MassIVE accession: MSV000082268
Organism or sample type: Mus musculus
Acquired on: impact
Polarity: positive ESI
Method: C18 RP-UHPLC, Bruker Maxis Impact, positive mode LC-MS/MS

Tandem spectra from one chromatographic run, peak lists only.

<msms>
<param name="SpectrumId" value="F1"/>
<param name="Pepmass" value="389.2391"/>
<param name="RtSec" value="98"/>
<ms2>
  <peak mz="72.0820" intensity="0.07"/>
  <peak mz="86.0971" intensity="0.29"/>
  <peak mz="157.1326" intensity="1.00"/>
  <peak mz="158.1374" intensity="0.06"/>
  <peak mz="159.0935" intensity="0.03"/>
  <peak mz="173.1272" intensity="0.03"/>
  <peak mz="185.1286" intensity="0.40"/>
  <peak mz="185.1636" intensity="0.10"/>
  <peak mz="186.1657" intensity="0.02"/>
  <peak mz="187.1087" intensity="0.13"/>
  <peak mz="205.1179" intensity="0.14"/>
  <peak mz="213.1570" intensity="0.04"/>
</ms2>
</msms>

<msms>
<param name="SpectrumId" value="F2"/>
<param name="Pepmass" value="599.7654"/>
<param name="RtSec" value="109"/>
<ms2>
  <peak mz="136.0751" intensity="1.00"/>
  <peak mz="137.0777" intensity="0.11"/>
  <peak mz="173.0552" intensity="0.07"/>
  <peak mz="175.0720" intensity="0.12"/>
  <peak mz="185.0563" intensity="0.06"/>
  <peak mz="203.0677" intensity="0.06"/>
  <peak mz="223.1076" intensity="0.06"/>
  <peak mz="234.1444" intensity="0.10"/>
  <peak mz="235.1447" intensity="0.13"/>
  <peak mz="245.0774" intensity="0.06"/>
  <peak mz="302.1010" intensity="0.13"/>
  <peak mz="344.1951" intensity="0.08"/>
  <peak mz="345.1770" intensity="0.08"/>
  <peak mz="348.1192" intensity="0.21"/>
  <peak mz="362.2028" intensity="0.07"/>
  <peak mz="366.1306" intensity="0.08"/>
  <peak mz="373.1382" intensity="0.10"/>
  <peak mz="433.2438" intensity="0.06"/>
</ms2>
</msms>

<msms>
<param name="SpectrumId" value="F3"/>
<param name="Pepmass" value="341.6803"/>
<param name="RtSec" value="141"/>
<ms2>
  <peak mz="86.0972" intensity="0.19"/>
  <peak mz="102.0552" intensity="0.04"/>
  <peak mz="110.0716" intensity="1.00"/>
  <peak mz="111.0726" intensity="0.05"/>
  <peak mz="141.0648" intensity="0.04"/>
  <peak mz="156.0775" intensity="0.03"/>
  <peak mz="159.0764" intensity="0.04"/>
  <peak mz="166.0620" intensity="0.03"/>
  <peak mz="207.0866" intensity="0.06"/>
  <peak mz="221.1031" intensity="0.10"/>
  <peak mz="235.0842" intensity="0.04"/>
  <peak mz="249.0981" intensity="0.04"/>
  <peak mz="252.1094" intensity="0.07"/>
  <peak mz="253.0930" intensity="0.07"/>
  <peak mz="267.1088" intensity="0.05"/>
  <peak mz="288.1085" intensity="0.05"/>
  <peak mz="306.1204" intensity="0.12"/>
  <peak mz="324.1297" intensity="0.12"/>
</ms2>
</msms>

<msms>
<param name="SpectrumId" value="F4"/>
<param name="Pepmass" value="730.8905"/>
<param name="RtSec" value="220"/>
<ms2>
  <peak mz="86.0969" intensity="0.08"/>
  <peak mz="110.0726" intensity="0.04"/>
  <peak mz="120.0818" intensity="0.10"/>
  <peak mz="136.0741" intensity="0.12"/>
  <peak mz="169.1334" intensity="0.04"/>
  <peak mz="173.1273" intensity="0.04"/>
  <peak mz="183.1496" intensity="0.04"/>
  <peak mz="187.1051" intensity="0.04"/>
  <peak mz="215.1388" intensity="0.08"/>
  <peak mz="229.1158" intensity="0.04"/>
  <peak mz="229.1546" intensity="1.00"/>
  <peak mz="230.1583" intensity="0.14"/>
  <peak mz="300.1938" intensity="0.05"/>
  <peak mz="468.2790" intensity="0.09"/>
  <peak mz="652.3012" intensity="0.13"/>
  <peak mz="653.3047" intensity="0.06"/>
  <peak mz="728.3275" intensity="0.08"/>
  <peak mz="729.3262" intensity="0.05"/>
</ms2>
</msms>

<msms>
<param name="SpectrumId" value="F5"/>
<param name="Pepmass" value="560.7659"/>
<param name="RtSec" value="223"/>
<ms2>
  <peak mz="86.0951" intensity="0.17"/>
  <peak mz="120.0773" intensity="0.10"/>
  <peak mz="132.0981" intensity="0.19"/>
  <peak mz="136.0717" intensity="0.26"/>
  <peak mz="185.0881" intensity="0.10"/>
  <peak mz="213.0812" intensity="0.21"/>
  <peak mz="223.1016" intensity="1.00"/>
  <peak mz="224.1050" intensity="0.15"/>
  <peak mz="231.1647" intensity="0.08"/>
  <peak mz="251.0962" intensity="0.44"/>
  <peak mz="269.1210" intensity="0.08"/>
  <peak mz="270.1017" intensity="0.18"/>
  <peak mz="287.1270" intensity="0.33"/>
  <peak mz="370.1643" intensity="0.10"/>
  <peak mz="380.1373" intensity="0.42"/>
  <peak mz="381.1360" intensity="0.12"/>
  <peak mz="398.1574" intensity="0.31"/>
  <peak mz="497.2214" intensity="0.09"/>
</ms2>
</msms>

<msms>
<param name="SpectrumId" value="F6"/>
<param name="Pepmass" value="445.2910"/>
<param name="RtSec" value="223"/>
<ms2>
  <peak mz="86.0946" intensity="0.31"/>
  <peak mz="110.0688" intensity="0.04"/>
  <peak mz="120.0775" intensity="0.04"/>
  <peak mz="128.1029" intensity="0.03"/>
  <peak mz="132.0992" intensity="0.02"/>
  <peak mz="173.1239" intensity="1.00"/>
  <peak mz="174.1269" intensity="0.11"/>
  <peak mz="199.1761" intensity="0.06"/>
  <peak mz="201.1181" intensity="0.29"/>
  <peak mz="202.1211" intensity="0.04"/>
  <peak mz="227.1688" intensity="0.02"/>
  <peak mz="245.1797" intensity="0.17"/>
</ms2>
</msms>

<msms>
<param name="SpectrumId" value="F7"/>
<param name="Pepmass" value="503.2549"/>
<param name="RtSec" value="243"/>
<ms2>
  <peak mz="126.0223" intensity="0.13"/>
  <peak mz="159.1158" intensity="0.09"/>
  <peak mz="171.1158" intensity="0.14"/>
  <peak mz="185.1320" intensity="0.08"/>
  <peak mz="199.1467" intensity="0.10"/>
  <peak mz="213.1270" intensity="0.19"/>
  <peak mz="213.1628" intensity="0.14"/>
  <peak mz="215.1412" intensity="0.09"/>
  <peak mz="272.1276" intensity="0.06"/>
  <peak mz="279.2101" intensity="0.12"/>
  <peak mz="281.2259" intensity="0.92"/>
  <peak mz="282.2296" intensity="0.20"/>
  <peak mz="305.2256" intensity="0.16"/>
  <peak mz="323.2372" intensity="1.00"/>
  <peak mz="324.2407" intensity="0.23"/>
  <peak mz="448.2521" intensity="0.94"/>
  <peak mz="449.2533" intensity="0.26"/>
  <peak mz="450.2545" intensity="0.08"/>
</ms2>
</msms>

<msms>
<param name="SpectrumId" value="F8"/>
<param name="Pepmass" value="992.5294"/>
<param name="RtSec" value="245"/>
<ms2>
  <peak mz="120.0802" intensity="0.14"/>
  <peak mz="229.1518" intensity="0.10"/>
  <peak mz="395.1985" intensity="0.10"/>
  <peak mz="445.1926" intensity="0.12"/>
  <peak mz="500.2710" intensity="0.23"/>
  <peak mz="516.2469" intensity="0.14"/>
  <peak mz="520.2365" intensity="0.19"/>
  <peak mz="534.2576" intensity="0.23"/>
  <peak mz="605.3413" intensity="0.14"/>
  <peak mz="633.3288" intensity="0.32"/>
  <peak mz="762.3672" intensity="0.42"/>
  <peak mz="763.3760" intensity="0.19"/>
  <peak mz="862.9471" intensity="0.12"/>
  <peak mz="863.4513" intensity="0.13"/>
  <peak mz="863.9547" intensity="0.11"/>
  <peak mz="875.4476" intensity="0.21"/>
  <peak mz="876.4509" intensity="0.16"/>
  <peak mz="992.5253" intensity="1.00"/>
</ms2>
</msms>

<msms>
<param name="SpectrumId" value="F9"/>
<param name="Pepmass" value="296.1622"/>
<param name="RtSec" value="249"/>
<ms2>
  <peak mz="96.0788" intensity="0.11"/>
  <peak mz="110.0597" intensity="0.47"/>
  <peak mz="124.0749" intensity="1.00"/>
  <peak mz="125.0805" intensity="0.62"/>
  <peak mz="126.0891" intensity="0.13"/>
  <peak mz="136.0765" intensity="0.39"/>
  <peak mz="164.0711" intensity="0.26"/>
  <peak mz="180.1041" intensity="0.18"/>
  <peak mz="211.1219" intensity="0.43"/>
  <peak mz="212.1235" intensity="0.11"/>
  <peak mz="213.1367" intensity="0.12"/>
  <peak mz="225.1346" intensity="0.15"/>
  <peak mz="265.1306" intensity="0.13"/>
  <peak mz="269.1238" intensity="0.23"/>
  <peak mz="270.1360" intensity="0.18"/>
  <peak mz="271.1443" intensity="0.29"/>
  <peak mz="283.1445" intensity="0.19"/>
  <peak mz="285.1571" intensity="0.81"/>
</ms2>
</msms>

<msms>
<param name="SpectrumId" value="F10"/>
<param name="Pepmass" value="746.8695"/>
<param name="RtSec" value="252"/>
<ms2>
  <peak mz="70.0668" intensity="0.05"/>
  <peak mz="86.0972" intensity="0.12"/>
  <peak mz="120.0815" intensity="0.03"/>
  <peak mz="141.1031" intensity="0.03"/>
  <peak mz="169.0961" intensity="0.04"/>
  <peak mz="187.1069" intensity="0.03"/>
  <peak mz="203.1029" intensity="1.00"/>
  <peak mz="204.1063" intensity="0.13"/>
  <peak mz="217.1340" intensity="0.03"/>
  <peak mz="236.1031" intensity="0.04"/>
  <peak mz="316.1860" intensity="0.05"/>
  <peak mz="417.2143" intensity="0.04"/>
  <peak mz="478.1928" intensity="0.04"/>
  <peak mz="523.7303" intensity="0.03"/>
  <peak mz="531.2548" intensity="0.04"/>
  <peak mz="678.3257" intensity="0.03"/>
  <peak mz="722.3160" intensity="0.07"/>
  <peak mz="723.3144" intensity="0.03"/>
</ms2>
</msms>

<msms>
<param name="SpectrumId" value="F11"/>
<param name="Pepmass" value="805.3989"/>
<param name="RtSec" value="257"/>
<ms2>
  <peak mz="120.0810" intensity="1.00"/>
  <peak mz="121.0845" intensity="0.09"/>
  <peak mz="175.1186" intensity="0.10"/>
  <peak mz="187.1076" intensity="0.81"/>
  <peak mz="215.1024" intensity="0.94"/>
  <peak mz="216.1052" intensity="0.12"/>
  <peak mz="233.1643" intensity="0.33"/>
  <peak mz="261.1599" intensity="0.15"/>
  <peak mz="262.1528" intensity="0.11"/>
  <peak mz="317.1497" intensity="0.12"/>
  <peak mz="362.1719" intensity="0.87"/>
  <peak mz="363.1746" intensity="0.18"/>
  <peak mz="425.2137" intensity="0.17"/>
  <peak mz="475.2569" intensity="0.12"/>
  <peak mz="554.2573" intensity="0.14"/>
  <peak mz="698.3502" intensity="0.10"/>
  <peak mz="717.3197" intensity="0.29"/>
  <peak mz="718.3239" intensity="0.13"/>
</ms2>
</msms>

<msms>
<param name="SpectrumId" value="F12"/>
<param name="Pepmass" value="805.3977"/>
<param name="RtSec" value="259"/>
<ms2>
  <peak mz="120.0807" intensity="1.00"/>
  <peak mz="121.0839" intensity="0.11"/>
  <peak mz="175.1188" intensity="0.09"/>
  <peak mz="187.1074" intensity="0.84"/>
  <peak mz="215.1026" intensity="0.79"/>
  <peak mz="216.1053" intensity="0.11"/>
  <peak mz="233.1642" intensity="0.29"/>
  <peak mz="261.1604" intensity="0.16"/>
  <peak mz="262.1526" intensity="0.10"/>
  <peak mz="288.1349" intensity="0.08"/>
  <peak mz="317.1511" intensity="0.10"/>
  <peak mz="362.1711" intensity="0.66"/>
  <peak mz="363.1751" intensity="0.16"/>
  <peak mz="425.2153" intensity="0.14"/>
  <peak mz="475.2575" intensity="0.10"/>
  <peak mz="554.2582" intensity="0.13"/>
  <peak mz="717.3188" intensity="0.22"/>
  <peak mz="718.3198" intensity="0.09"/>
</ms2>
</msms>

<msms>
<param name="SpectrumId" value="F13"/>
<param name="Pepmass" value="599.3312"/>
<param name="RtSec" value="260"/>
<ms2>
  <peak mz="70.0664" intensity="0.07"/>
  <peak mz="86.0975" intensity="0.06"/>
  <peak mz="104.0530" intensity="0.06"/>
  <peak mz="120.0790" intensity="0.06"/>
  <peak mz="183.1478" intensity="0.05"/>
  <peak mz="211.1429" intensity="0.05"/>
  <peak mz="229.1546" intensity="1.00"/>
  <peak mz="230.1573" intensity="0.09"/>
  <peak mz="233.0951" intensity="0.15"/>
  <peak mz="238.1190" intensity="0.06"/>
  <peak mz="256.1269" intensity="0.12"/>
  <peak mz="261.0895" intensity="0.19"/>
  <peak mz="341.2173" intensity="0.13"/>
  <peak mz="344.1136" intensity="0.05"/>
  <peak mz="369.2185" intensity="0.11"/>
  <peak mz="374.1710" intensity="0.05"/>
  <peak mz="479.1602" intensity="0.15"/>
  <peak mz="488.2197" intensity="0.07"/>
</ms2>
</msms>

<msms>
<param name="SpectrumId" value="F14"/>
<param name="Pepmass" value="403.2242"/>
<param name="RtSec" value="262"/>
<ms2>
  <peak mz="124.0760" intensity="0.06"/>
  <peak mz="137.0577" intensity="0.06"/>
  <peak mz="147.1154" intensity="0.06"/>
  <peak mz="159.1116" intensity="0.05"/>
  <peak mz="176.1061" intensity="0.16"/>
  <peak mz="180.1016" intensity="0.26"/>
  <peak mz="181.1032" intensity="0.06"/>
  <peak mz="192.1027" intensity="0.13"/>
  <peak mz="194.1250" intensity="0.05"/>
  <peak mz="200.1055" intensity="0.06"/>
  <peak mz="218.1194" intensity="0.23"/>
  <peak mz="219.1164" intensity="0.06"/>
  <peak mz="235.1197" intensity="0.09"/>
  <peak mz="236.1276" intensity="0.80"/>
  <peak mz="237.1309" intensity="0.14"/>
  <peak mz="278.1383" intensity="1.00"/>
  <peak mz="279.1437" intensity="0.24"/>
  <peak mz="298.2353" intensity="0.07"/>
</ms2>
</msms>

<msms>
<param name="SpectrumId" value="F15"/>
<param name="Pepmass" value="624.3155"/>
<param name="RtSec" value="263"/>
<ms2>
  <peak mz="393.9713" intensity="0.02"/>
  <peak mz="455.9876" intensity="0.02"/>
  <peak mz="475.9944" intensity="0.02"/>
  <peak mz="477.9895" intensity="0.04"/>
  <peak mz="540.0063" intensity="0.11"/>
  <peak mz="558.0168" intensity="0.04"/>
  <peak mz="622.0291" intensity="1.00"/>
</ms2>
</msms>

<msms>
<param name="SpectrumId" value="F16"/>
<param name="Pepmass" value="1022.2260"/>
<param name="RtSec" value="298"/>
<ms2>
  <peak mz="159.1159" intensity="0.02"/>
  <peak mz="337.2528" intensity="0.08"/>
  <peak mz="338.2571" intensity="0.03"/>
  <peak mz="343.2640" intensity="0.02"/>
  <peak mz="355.2632" intensity="0.72"/>
  <peak mz="356.2665" intensity="0.19"/>
  <peak mz="357.2682" intensity="0.02"/>
  <peak mz="373.2739" intensity="1.00"/>
  <peak mz="374.2772" intensity="0.25"/>
  <peak mz="375.2801" intensity="0.04"/>
  <peak mz="391.2845" intensity="0.63"/>
  <peak mz="392.2880" intensity="0.16"/>
  <peak mz="393.2910" intensity="0.03"/>
  <peak mz="817.5822" intensity="0.05"/>
</ms2>
</msms>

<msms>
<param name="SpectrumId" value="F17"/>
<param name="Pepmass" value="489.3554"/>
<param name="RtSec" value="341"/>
<ms2>
  <peak mz="109.0993" intensity="0.05"/>
  <peak mz="149.0965" intensity="0.07"/>
  <peak mz="159.1200" intensity="0.06"/>
  <peak mz="187.1528" intensity="0.04"/>
  <peak mz="201.1255" intensity="0.05"/>
  <peak mz="429.2224" intensity="0.07"/>
  <peak mz="447.2371" intensity="0.11"/>
  <peak mz="486.3170" intensity="0.07"/>
  <peak mz="487.3129" intensity="0.09"/>
  <peak mz="489.3554" intensity="1.00"/>
</ms2>
</msms>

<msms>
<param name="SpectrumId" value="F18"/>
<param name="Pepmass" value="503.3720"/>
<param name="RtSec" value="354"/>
<ms2>
  <peak mz="119.0866" intensity="0.03"/>
  <peak mz="149.0930" intensity="0.04"/>
  <peak mz="167.1049" intensity="0.07"/>
  <peak mz="191.0346" intensity="0.06"/>
  <peak mz="337.2734" intensity="0.04"/>
  <peak mz="357.2343" intensity="0.04"/>
  <peak mz="485.3548" intensity="0.04"/>
  <peak mz="501.3518" intensity="0.39"/>
  <peak mz="503.3696" intensity="1.00"/>
</ms2>
</msms>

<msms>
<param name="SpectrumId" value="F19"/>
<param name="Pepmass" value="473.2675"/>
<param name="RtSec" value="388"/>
<ms2>
  <peak mz="145.9990" intensity="0.06"/>
  <peak mz="154.9401" intensity="0.06"/>
  <peak mz="164.0077" intensity="0.04"/>
  <peak mz="172.9546" intensity="0.04"/>
  <peak mz="195.0038" intensity="0.14"/>
  <peak mz="228.9790" intensity="0.07"/>
  <peak mz="246.9894" intensity="0.04"/>
  <peak mz="290.9361" intensity="0.05"/>
  <peak mz="308.9435" intensity="0.11"/>
  <peak mz="313.2741" intensity="0.52"/>
  <peak mz="415.2225" intensity="0.16"/>
  <peak mz="433.2329" intensity="1.00"/>
  <peak mz="434.2366" intensity="0.12"/>
  <peak mz="449.1997" intensity="0.28"/>
  <peak mz="467.2139" intensity="0.14"/>
  <peak mz="468.2041" intensity="0.05"/>
  <peak mz="471.2759" intensity="0.05"/>
  <peak mz="471.3338" intensity="0.05"/>
</ms2>
</msms>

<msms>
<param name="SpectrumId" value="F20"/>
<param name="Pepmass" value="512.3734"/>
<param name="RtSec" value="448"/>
<ms2>
  <peak mz="112.0285" intensity="0.21"/>
  <peak mz="149.0116" intensity="0.18"/>
  <peak mz="167.0226" intensity="0.10"/>
  <peak mz="193.1156" intensity="0.15"/>
  <peak mz="223.0482" intensity="0.23"/>
  <peak mz="230.1345" intensity="0.57"/>
  <peak mz="237.2192" intensity="0.14"/>
  <peak mz="293.1797" intensity="0.25"/>
  <peak mz="311.1895" intensity="0.86"/>
  <peak mz="312.1874" intensity="0.10"/>
  <peak mz="329.2007" intensity="0.48"/>
  <peak mz="341.3049" intensity="0.39"/>
  <peak mz="342.3081" intensity="0.09"/>
  <peak mz="348.2444" intensity="1.00"/>
  <peak mz="348.7452" intensity="0.41"/>
  <peak mz="349.2416" intensity="0.15"/>
  <peak mz="367.2155" intensity="0.16"/>
  <peak mz="385.2281" intensity="0.16"/>
</ms2>
</msms>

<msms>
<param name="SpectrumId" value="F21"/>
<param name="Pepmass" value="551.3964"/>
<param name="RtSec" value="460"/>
<ms2>
  <peak mz="95.0855" intensity="0.04"/>
  <peak mz="109.1015" intensity="0.04"/>
  <peak mz="131.0017" intensity="0.15"/>
  <peak mz="149.0119" intensity="0.19"/>
  <peak mz="167.0221" intensity="0.09"/>
  <peak mz="197.1194" intensity="0.35"/>
  <peak mz="206.1243" intensity="0.29"/>
  <peak mz="243.1440" intensity="0.15"/>
  <peak mz="263.2372" intensity="0.09"/>
  <peak mz="319.1945" intensity="0.17"/>
  <peak mz="337.2054" intensity="0.70"/>
  <peak mz="337.2733" intensity="0.07"/>
  <peak mz="338.2081" intensity="0.14"/>
  <peak mz="355.2159" intensity="0.10"/>
  <peak mz="374.2583" intensity="1.00"/>
  <peak mz="374.7599" intensity="0.56"/>
  <peak mz="375.2614" intensity="0.13"/>
  <peak mz="393.2323" intensity="0.08"/>
</ms2>
</msms>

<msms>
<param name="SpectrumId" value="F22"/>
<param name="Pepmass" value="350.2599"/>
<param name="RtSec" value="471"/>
<ms2>
  <peak mz="81.0716" intensity="0.05"/>
  <peak mz="84.0152" intensity="0.06"/>
  <peak mz="93.0217" intensity="0.12"/>
  <peak mz="99.0199" intensity="0.05"/>
  <peak mz="106.0307" intensity="0.05"/>
  <peak mz="109.1003" intensity="0.06"/>
  <peak mz="112.0283" intensity="0.71"/>
  <peak mz="121.0340" intensity="0.07"/>
  <peak mz="131.0014" intensity="0.32"/>
  <peak mz="149.0119" intensity="0.53"/>
  <peak mz="167.0239" intensity="0.25"/>
  <peak mz="223.0493" intensity="0.40"/>
  <peak mz="231.1459" intensity="0.10"/>
  <peak mz="295.1958" intensity="0.15"/>
  <peak mz="313.2052" intensity="0.44"/>
  <peak mz="314.2064" intensity="0.07"/>
  <peak mz="331.2158" intensity="1.00"/>
  <peak mz="332.2184" intensity="0.17"/>
</ms2>
</msms>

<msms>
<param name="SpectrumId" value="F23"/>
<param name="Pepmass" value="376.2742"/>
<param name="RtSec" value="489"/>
<ms2>
  <peak mz="95.0843" intensity="0.05"/>
  <peak mz="97.1020" intensity="0.04"/>
  <peak mz="112.0288" intensity="0.07"/>
  <peak mz="121.0999" intensity="0.07"/>
  <peak mz="131.0016" intensity="0.16"/>
  <peak mz="135.1158" intensity="0.07"/>
  <peak mz="149.0111" intensity="0.24"/>
  <peak mz="149.1316" intensity="0.08"/>
  <peak mz="167.0215" intensity="0.11"/>
  <peak mz="223.0488" intensity="0.12"/>
  <peak mz="244.1483" intensity="0.06"/>
  <peak mz="247.2424" intensity="0.11"/>
  <peak mz="265.2534" intensity="0.12"/>
  <peak mz="321.2096" intensity="0.11"/>
  <peak mz="339.2213" intensity="1.00"/>
  <peak mz="340.2256" intensity="0.19"/>
  <peak mz="357.2314" intensity="0.36"/>
  <peak mz="358.2354" intensity="0.06"/>
</ms2>
</msms>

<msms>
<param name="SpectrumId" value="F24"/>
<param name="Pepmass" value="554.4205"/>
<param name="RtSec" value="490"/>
<ms2>
  <peak mz="97.1004" intensity="0.07"/>
  <peak mz="112.0278" intensity="0.11"/>
  <peak mz="121.0335" intensity="0.10"/>
  <peak mz="135.1183" intensity="0.09"/>
  <peak mz="149.0103" intensity="0.10"/>
  <peak mz="207.1309" intensity="0.13"/>
  <peak mz="223.0504" intensity="0.10"/>
  <peak mz="244.1499" intensity="0.37"/>
  <peak mz="247.2455" intensity="0.07"/>
  <peak mz="321.2099" intensity="0.08"/>
  <peak mz="339.2191" intensity="0.56"/>
  <peak mz="340.2300" intensity="0.11"/>
  <peak mz="357.2322" intensity="0.22"/>
  <peak mz="376.2746" intensity="1.00"/>
  <peak mz="376.7749" intensity="0.43"/>
  <peak mz="377.2737" intensity="0.16"/>
  <peak mz="395.2524" intensity="0.07"/>
  <peak mz="413.2586" intensity="0.10"/>
</ms2>
</msms>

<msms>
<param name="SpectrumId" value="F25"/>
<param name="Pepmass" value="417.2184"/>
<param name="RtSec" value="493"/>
<ms2>
  <peak mz="116.9879" intensity="0.03"/>
  <peak mz="133.0354" intensity="0.04"/>
  <peak mz="150.0583" intensity="0.03"/>
  <peak mz="171.1386" intensity="0.04"/>
  <peak mz="175.1138" intensity="0.03"/>
  <peak mz="325.2168" intensity="1.00"/>
  <peak mz="326.2190" intensity="0.18"/>
  <peak mz="327.2190" intensity="0.04"/>
  <peak mz="399.1788" intensity="0.03"/>
  <peak mz="417.2200" intensity="0.03"/>
</ms2>
</msms>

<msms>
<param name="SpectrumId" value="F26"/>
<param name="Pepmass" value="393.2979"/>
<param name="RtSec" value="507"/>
<ms2>
  <peak mz="116.9749" intensity="0.11"/>
  <peak mz="130.9998" intensity="0.17"/>
  <peak mz="142.9962" intensity="0.08"/>
  <peak mz="145.0146" intensity="0.10"/>
  <peak mz="148.9615" intensity="0.12"/>
  <peak mz="157.0160" intensity="0.09"/>
  <peak mz="158.9939" intensity="0.11"/>
  <peak mz="173.0098" intensity="0.25"/>
  <peak mz="174.9898" intensity="0.32"/>
  <peak mz="177.0070" intensity="0.14"/>
  <peak mz="185.0073" intensity="0.10"/>
  <peak mz="189.0035" intensity="0.23"/>
  <peak mz="191.0228" intensity="0.08"/>
  <peak mz="199.0028" intensity="0.09"/>
  <peak mz="199.0297" intensity="0.08"/>
  <peak mz="203.0231" intensity="0.10"/>
  <peak mz="349.1862" intensity="0.10"/>
  <peak mz="393.2978" intensity="1.00"/>
</ms2>
</msms>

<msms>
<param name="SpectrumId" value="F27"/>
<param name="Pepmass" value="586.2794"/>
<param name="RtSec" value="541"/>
<ms2>
  <peak mz="286.1316" intensity="0.24"/>
  <peak mz="288.1438" intensity="0.07"/>
  <peak mz="299.1398" intensity="1.00"/>
  <peak mz="300.1410" intensity="0.16"/>
  <peak mz="301.1536" intensity="0.56"/>
  <peak mz="302.1584" intensity="0.10"/>
  <peak mz="331.9521" intensity="0.05"/>
  <peak mz="393.9777" intensity="0.06"/>
  <peak mz="476.0013" intensity="0.13"/>
  <peak mz="558.0165" intensity="0.71"/>
  <peak mz="559.0212" intensity="0.12"/>
  <peak mz="583.2474" intensity="0.05"/>
  <peak mz="584.2623" intensity="0.05"/>
  <peak mz="584.4039" intensity="0.06"/>
  <peak mz="586.2768" intensity="0.06"/>
</ms2>
</msms>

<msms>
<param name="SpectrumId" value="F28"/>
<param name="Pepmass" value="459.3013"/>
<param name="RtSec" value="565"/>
<ms2>
  <peak mz="147.1159" intensity="0.08"/>
  <peak mz="159.0235" intensity="0.03"/>
  <peak mz="235.0517" intensity="0.75"/>
  <peak mz="236.0542" intensity="0.12"/>
  <peak mz="291.1154" intensity="1.00"/>
  <peak mz="292.1186" intensity="0.17"/>
  <peak mz="347.1794" intensity="0.98"/>
  <peak mz="348.1804" intensity="0.21"/>
  <peak mz="349.1848" intensity="0.03"/>
  <peak mz="403.2387" intensity="0.12"/>
</ms2>
</msms>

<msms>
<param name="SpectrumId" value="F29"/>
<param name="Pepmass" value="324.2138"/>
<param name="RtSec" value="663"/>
<ms2>
  <peak mz="115.9648" intensity="0.33"/>
  <peak mz="116.9721" intensity="0.21"/>
  <peak mz="133.9752" intensity="0.12"/>
  <peak mz="148.9617" intensity="0.35"/>
  <peak mz="192.8738" intensity="0.17"/>
  <peak mz="210.8853" intensity="0.36"/>
  <peak mz="215.8913" intensity="0.26"/>
  <peak mz="220.8693" intensity="0.30"/>
  <peak mz="228.8957" intensity="0.39"/>
  <peak mz="230.8681" intensity="0.12"/>
  <peak mz="233.9001" intensity="1.00"/>
  <peak mz="234.9043" intensity="0.15"/>
  <peak mz="238.8797" intensity="0.61"/>
  <peak mz="243.8860" intensity="0.27"/>
  <peak mz="251.9116" intensity="0.36"/>
  <peak mz="256.8891" intensity="0.29"/>
  <peak mz="261.8954" intensity="0.48"/>
  <peak mz="279.9064" intensity="0.19"/>
</ms2>
</msms>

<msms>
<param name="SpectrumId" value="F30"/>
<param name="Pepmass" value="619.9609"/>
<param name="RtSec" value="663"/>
<ms2>
  <peak mz="287.9476" intensity="0.03"/>
  <peak mz="289.9435" intensity="0.05"/>
  <peak mz="291.9398" intensity="0.04"/>
  <peak mz="331.9538" intensity="0.08"/>
  <peak mz="351.9598" intensity="0.07"/>
  <peak mz="353.9542" intensity="0.04"/>
  <peak mz="373.9640" intensity="0.04"/>
  <peak mz="393.9711" intensity="0.19"/>
  <peak mz="413.9782" intensity="0.11"/>
  <peak mz="415.9737" intensity="0.14"/>
  <peak mz="455.9888" intensity="0.17"/>
  <peak mz="457.9833" intensity="0.05"/>
  <peak mz="475.9943" intensity="0.23"/>
  <peak mz="477.9901" intensity="0.35"/>
  <peak mz="540.0063" intensity="1.00"/>
  <peak mz="541.0087" intensity="0.09"/>
  <peak mz="558.0170" intensity="0.36"/>
  <peak mz="559.0181" intensity="0.04"/>
</ms2>
</msms>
